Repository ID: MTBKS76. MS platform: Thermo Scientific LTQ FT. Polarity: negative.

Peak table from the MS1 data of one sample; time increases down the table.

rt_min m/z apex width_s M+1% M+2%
7.93 244.962 1.3e3 44 - -
7.93 162.953 1.2e3 10 - -
7.93 429.026 1.1e3 12 - -
7.93 498.944 1.1e3 12 - -
7.93 445.000 1.0e3 10 - -
7.93 504.960 8.3e2 17 - -
7.97 326.965 3.0e3 46 - -
7.97 467.004 2.1e3 44 - -
7.97 749.420 1.6e3 41 - -
7.97 616.982 1.4e3 37 - -
7.97 405.048 1.4e3 17 - -
7.97 558.964 1.4e3 55 - -
7.97 623.007 1.1e3 46 - -
8.01 965.350 2.1e3 41 - -
8.01 1233.707 1.3e3 66 - -
8.01 654.094 9.1e2 37 - -
8.01 222.765 7.8e2 39 - -
8.05 303.033 6.1e3 17 - -
8.05 319.007 3.6e3 12 - -
8.05 504.106 3.2e3 67 27 -
8.05 327.093 2.8e3 19 - -
8.05 475.011 2.6e3 12 - -
8.05 459.037 2.3e3 14 - -
8.05 977.361 2.1e3 17 - -
8.05 453.020 2.1e3 15 - -
8.05 761.428 2.0e3 17 - -
8.05 380.156 1.3e3 22 - -
8.05 1247.723 1.3e3 17 96 -
8.05 464.098 9.5e2 27 - -
8.05 596.007 9.4e2 46 - -
8.09 548.991 1.8e3 14 - -
8.09 147.030 1.7e3 19 - -
8.09 317.049 1.6e3 12 - -
8.09 215.017 1.6e3 21 - -
8.09 496.140 1.5e3 19 - -
8.09 365.004 1.3e3 17 - -
8.09 230.991 1.3e3 15 - -
8.09 276.988 1.1e3 12 - -
8.09 368.997 1.0e3 24 - -
8.09 388.982 9.3e2 21 - -
8.09 514.178 9.3e2 12 - -
8.09 763.206 9.3e2 19 - -
8.09 704.999 9.3e2 9 - -
8.13 517.043 8.4e3 14 17 -
8.13 629.184 5.6e3 31 - -
8.13 651.065 3.4e3 12 - -
8.13 689.023 2.8e3 12 - -
8.13 667.042 2.6e3 14 - -
8.13 377.004 2.4e3 19 - -
8.13 673.046 2.0e3 12 - -
8.13 667.025 1.9e3 12 - -
8.13 739.216 1.8e3 14 - -
8.13 547.033 1.8e3 11 - -
8.13 366.999 1.4e3 19 - -
8.17 533.017 7.8e3 14 17 -
8.17 511.026 6.3e3 14 - -
8.17 339.057 4.3e3 16 - -
8.17 383.021 4.1e3 21 - -
8.17 391.029 2.9e3 16 - -
8.17 739.061 2.8e3 11 - -
8.17 723.085 2.4e3 11 - -
8.17 761.043 2.3e3 9 - -
8.17 391.969 1.6e3 16 - -
8.17 531.059 1.5e3 9 - -
8.17 329.013 1.5e3 11 - -
8.17 539.025 1.4e3 9 - -
8.17 525.041 1.4e3 14 - -
8.17 363.015 9.5e2 16 - -
8.21 589.064 8.8e3 16 17 -
8.21 605.194 6.8e3 19 24 -
8.21 605.039 6.3e3 16 21 -
8.21 375.055 5.3e3 21 19 -
8.21 583.046 5.2e3 14 - -
8.21 639.104 2.6e3 16 - -
8.21 398.995 2.5e3 21 - -
8.21 423.010 2.1e3 19 - -
8.21 459.016 1.5e3 16 - -
8.21 811.080 1.5e3 14 - -
8.21 583.061 1.5e3 14 - -
8.21 621.016 1.2e3 9 - -
8.21 605.021 1.1e3 16 - -
8.21 398.986 1.0e3 24 - -
8.21 811.237 9.3e2 14 - -
8.24 1035.366 5.8e3 36 46 -
8.24 173.009 4.4e3 24 - -
8.24 655.081 2.4e3 12 - -
8.24 630.188 2.0e3 29 - -
8.24 575.048 1.9e3 19 - -
8.24 655.064 1.5e3 21 - -
8.24 618.965 1.4e3 9 - -
8.24 795.109 1.4e3 9 - -
8.24 1100.689 1.2e3 65 - -
8.24 833.062 1.1e3 16 - -
8.24 414.960 1.0e3 14 - -
8.24 620.998 9.8e2 9 - -
8.24 249.000 9.4e2 21 - -
8.28 411.078 9.8e3 19 13 -
8.28 554.146 6.7e3 33 23 -
8.28 661.085 4.4e3 19 26 -
8.28 677.061 3.7e3 24 25 -
